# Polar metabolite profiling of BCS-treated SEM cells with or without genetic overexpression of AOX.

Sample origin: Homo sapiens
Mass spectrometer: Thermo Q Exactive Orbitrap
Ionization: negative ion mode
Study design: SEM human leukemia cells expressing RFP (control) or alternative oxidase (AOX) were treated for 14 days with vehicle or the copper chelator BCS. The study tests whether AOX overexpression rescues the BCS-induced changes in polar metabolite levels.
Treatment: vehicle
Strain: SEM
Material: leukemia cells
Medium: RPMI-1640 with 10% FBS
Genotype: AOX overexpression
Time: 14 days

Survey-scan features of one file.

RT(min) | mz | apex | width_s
2.19 | 197.996 | 4.5e5 | 9
2.19 | 185.118 | 2.6e5 | 19
2.19 | 224.039 | 1.8e5 | 6
2.19 | 136.040 | 1.7e5 | 13
2.19 | 141.092 | 1.5e5 | 31
2.19 | 728.563 | 1.5e5 | 30
2.19 | 465.018 | 1.4e5 | 6
2.19 | 213.023 | 1.3e5 | 6
2.19 | 307.112 | 1.3e5 | 7
2.19 | 346.051 | 1.2e5 | 8
2.19 | 243.174 | 1.2e5 | 6
2.19 | 268.029 | 8.9e4 | 6
2.19 | 103.040 | 8.1e4 | 21
2.19 | 96.977 | 7.3e4 | 40
2.19 | 648.632 | 6.9e4 | 25
2.19 | 201.150 | 6.3e4 | 7
2.19 | 260.493 | 6.3e4 | 7
2.19 | 172.106 | 5.8e4 | 7
2.19 | 166.015 | 5.6e4 | 12
2.21 | 285.219 | 2.0e5 | 7
2.21 | 321.001 | 1.0e5 | 10
2.21 | 289.932 | 8.7e4 | 7
2.21 | 517.989 | 8.6e4 | 9
2.21 | 438.991 | 5.7e4 | 8
2.21 | 465.145 | 5.6e4 | 9
2.21 | 197.987 | 9.6e5 | 39
2.21 | 182.038 | 4.3e5 | 9
2.21 | 184.017 | 1.6e5 | 9
2.21 | 81.046 | 1.3e5 | 33
2.21 | 184.035 | 1.2e5 | 9
2.21 | 241.192 | 1.1e5 | 6
2.21 | 197.118 | 6.9e4 | 22
2.21 | 232.069 | 5.8e4 | 3
2.21 | 944.712 | 5.6e4 | 9
2.21 | 395.976 | 5.4e4 | 6
2.21 | 233.039 | 5.2e4 | 7
2.21 | 229.108 | 5.2e4 | 4
2.23 | 448.307 | 6.9e5 | 9
2.24 | 413.064 | 3.5e5 | 6
2.24 | 366.063 | 2.6e5 | 6
2.24 | 322.073 | 2.3e5 | 7
2.24 | 297.895 | 1.4e5 | 8
2.24 | 137.941 | 9.5e4 | 24
2.24 | 135.971 | 8.9e4 | 22
2.24 | 197.082 | 6.2e4 | 22
2.24 | 126.905 | 6.0e4 | 15
2.24 | 313.058 | 5.6e4 | 7
2.26 | 312.055 | 4.3e5 | 7
2.26 | 295.898 | 4.0e5 | 9
2.26 | 87.009 | 1.6e5 | 45
2.26 | 159.103 | 1.6e5 | 21
2.26 | 268.065 | 1.5e5 | 7
2.26 | 127.076 | 1.3e5 | 72
2.26 | 681.047 | 1.2e5 | 6
2.26 | 213.113 | 1.1e5 | 13
2.26 | 170.028 | 7.3e4 | 31
2.26 | 875.691 | 6.9e4 | 7
2.26 | 114.020 | 6.7e4 | 18
2.26 | 145.123 | 6.0e4 | 16
2.26 | 241.108 | 6.0e4 | 12
2.26 | 141.056 | 5.8e4 | 15
2.26 | 116.035 | 5.8e4 | 19
2.28 | 561.970 | 2.3e5 | 7
2.28 | 536.043 | 7.8e4 | 6
2.29 | 141.982 | 2.8e5 | 4
2.29 | 150.020 | 1.9e5 | 7
2.29 | 185.028 | 1.6e5 | 7
2.29 | 145.087 | 1.6e5 | 12
2.29 | 514.284 | 1.5e5 | 6
2.29 | 178.928 | 1.3e5 | 10
2.29 | 972.741 | 1.0e5 | 21
2.29 | 111.045 | 8.5e4 | 34
2.29 | 123.902 | 7.9e4 | 27
2.29 | 123.009 | 7.6e4 | 35
2.29 | 175.098 | 6.9e4 | 6
2.29 | 167.108 | 6.7e4 | 24
2.29 | 274.000 | 6.4e4 | 7
2.29 | 212.166 | 5.7e4 | 6
2.29 | 513.994 | 5.2e4 | 6
2.30 | 318.985 | 2.0e5 | 7
2.30 | 245.039 | 5.7e4 | 6
2.31 | 171.103 | 8.0e5 | 19
2.31 | 178.984 | 3.3e5 | 7
2.31 | 178.999 | 2.3e5 | 15
2.31 | 449.048 | 1.7e5 | 5
2.31 | 199.098 | 1.5e5 | 30
2.31 | 112.986 | 1.4e5 | 9
2.31 | 207.012 | 1.4e5 | 6
2.31 | 187.134 | 1.3e5 | 9
2.31 | 179.003 | 1.3e5 | 15
2.31 | 179.057 | 1.3e5 | 6
2.31 | 285.126 | 1.0e5 | 4
2.31 | 425.081 | 9.3e4 | 4
2.31 | 122.033 | 8.5e4 | 22
2.31 | 336.996 | 7.9e4 | 7
2.31 | 215.093 | 7.8e4 | 25
2.31 | 243.124 | 7.7e4 | 6
2.31 | 547.954 | 7.6e4 | 4
2.31 | 231.124 | 6.7e4 | 4
2.31 | 221.118 | 5.9e4 | 3
